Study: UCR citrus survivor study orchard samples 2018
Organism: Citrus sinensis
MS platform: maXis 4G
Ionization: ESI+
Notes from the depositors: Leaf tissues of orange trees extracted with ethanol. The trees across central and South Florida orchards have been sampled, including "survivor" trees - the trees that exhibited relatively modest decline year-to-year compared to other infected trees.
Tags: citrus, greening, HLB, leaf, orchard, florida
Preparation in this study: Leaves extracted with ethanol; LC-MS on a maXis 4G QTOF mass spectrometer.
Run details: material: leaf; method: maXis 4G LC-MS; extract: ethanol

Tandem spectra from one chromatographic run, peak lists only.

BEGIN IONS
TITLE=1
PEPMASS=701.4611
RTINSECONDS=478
701.460 100
407.241 17
351.212 15
699.449 13
657.220 11
698.435 8
539.195 7
658.234 7
408.249 7
359.222 6
609.238 5
441.278 4
373.227 4
375.253 3
629.223 3
484.169 3
699.359 3
229.087 3
637.211 3
555.258 3
313.153 3
261.144 3
473.211 3
413.157 3
489.167 3
655.373 3
698.387 3
343.086 3
END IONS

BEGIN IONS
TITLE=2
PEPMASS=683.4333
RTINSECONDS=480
683.434 100
597.324 8
598.324 3
331.171 2
611.335 1
359.216 1
680.392 1
200.103 1
183.095 1
317.181 1
435.216 1
171.067 1
359.193 1
230.112 1
599.329 1
419.223 1
259.111 1
370.185 1
425.119 1
81.030 1
519.364 1
137.109 1
237.151 1
321.208 1
625.550 1
494.830 1
344.859 1
432.183 1
END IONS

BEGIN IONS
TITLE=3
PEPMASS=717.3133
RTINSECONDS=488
717.316 100
699.304 36
715.445 33
555.257 27
714.428 25
700.304 18
497.255 16
598.267 14
713.421 12
424.224 12
599.279 10
409.198 9
715.332 9
498.265 8
554.238 7
511.201 7
579.235 6
496.198 6
625.249 6
482.221 6
583.243 6
508.234 6
510.222 6
483.234 6
347.186 6
566.230 6
477.186 6
525.245 6
END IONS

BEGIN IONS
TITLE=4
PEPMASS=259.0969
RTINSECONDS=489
259.098 100
229.050 24
227.069 9
205.052 5
217.050 5
244.072 5
201.055 4
189.056 3
230.054 3
213.059 2
203.035 2
217.087 2
243.066 2
190.061 2
171.083 1
198.072 1
228.075 1
184.054 1
128.059 1
241.084 1
174.031 1
END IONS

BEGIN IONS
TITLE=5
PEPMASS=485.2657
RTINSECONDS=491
485.268 100
148.999 31
337.275 14
338.273 3
81.069 3
123.117 2
97.102 2
223.033 2
79.053 2
359.252 2
95.081 1
167.011 1
END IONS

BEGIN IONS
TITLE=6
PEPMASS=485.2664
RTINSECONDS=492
485.272 100
148.998 25
337.275 14
81.070 4
338.284 3
109.099 2
259.098 2
359.256 2
167.014 2
137.056 1
223.038 1
87.045 1
150.000 1
95.088 1
123.118 1
97.103 1
END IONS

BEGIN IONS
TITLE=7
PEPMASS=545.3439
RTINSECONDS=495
545.347 100
501.235 15
373.239 4
317.217 4
337.201 3
335.256 3
133.101 3
473.197 3
323.143 3
81.071 3
175.114 3
432.246 3
269.176 2
164.967 2
229.144 2
259.093 2
517.177 2
374.241 2
489.495 2
455.202 2
347.251 2
321.170 2
542.419 2
220.083 2
372.210 1
96.053 1
150.102 1
261.190 1
END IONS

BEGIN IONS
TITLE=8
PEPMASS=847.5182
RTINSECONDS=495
847.518 100
843.486 27
844.493 23
845.501 17
519.295 13
569.294 6
351.214 5
808.003 5
520.299 4
551.278 4
335.259 3
534.276 3
781.521 3
533.273 3
845.001 3
552.287 2
145.098 1
315.191 1
243.083 1
331.159 1
333.201 1
299.930 1
798.493 1
313.090 1
243.213 1
314.747 1
521.289 1
501.294 1
END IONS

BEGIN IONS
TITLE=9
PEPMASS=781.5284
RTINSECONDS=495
781.528 100
777.569 1
89.061 1
125.057 1
778.582 1
761.555 1
319.199 1
623.444 1
779.596 1
352.149 1
185.098 1
280.020 1
485.263 1
139.005 1
323.143 1
533.257 1
END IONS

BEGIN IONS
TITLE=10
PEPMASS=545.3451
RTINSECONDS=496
545.345 100
317.207 11
501.226 9
529.376 6
543.334 6
373.235 5
432.240 5
543.375 4
335.264 4
318.210 4
351.174 4
195.098 3
433.250 3
109.101 3
154.939 3
175.150 3
432.763 3
261.218 3
164.961 3
182.975 3
337.202 2
527.005 2
487.276 2
147.121 2
225.159 2
201.854 2
317.148 2
512.779 2
END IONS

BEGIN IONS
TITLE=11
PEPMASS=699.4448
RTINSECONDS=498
699.445 100
333.203 16
389.229 10
697.429 9
334.205 4
613.369 4
390.237 2
591.265 2
614.377 2
315.193 1
696.494 1
592.269 1
351.215 1
303.152 1
105.070 1
END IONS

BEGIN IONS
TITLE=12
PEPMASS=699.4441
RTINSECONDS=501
699.444 100
333.204 12
389.229 7
697.427 4
390.230 3
334.209 2
613.369 2
315.194 1
614.373 1
303.157 1
335.205 1
247.131 1
END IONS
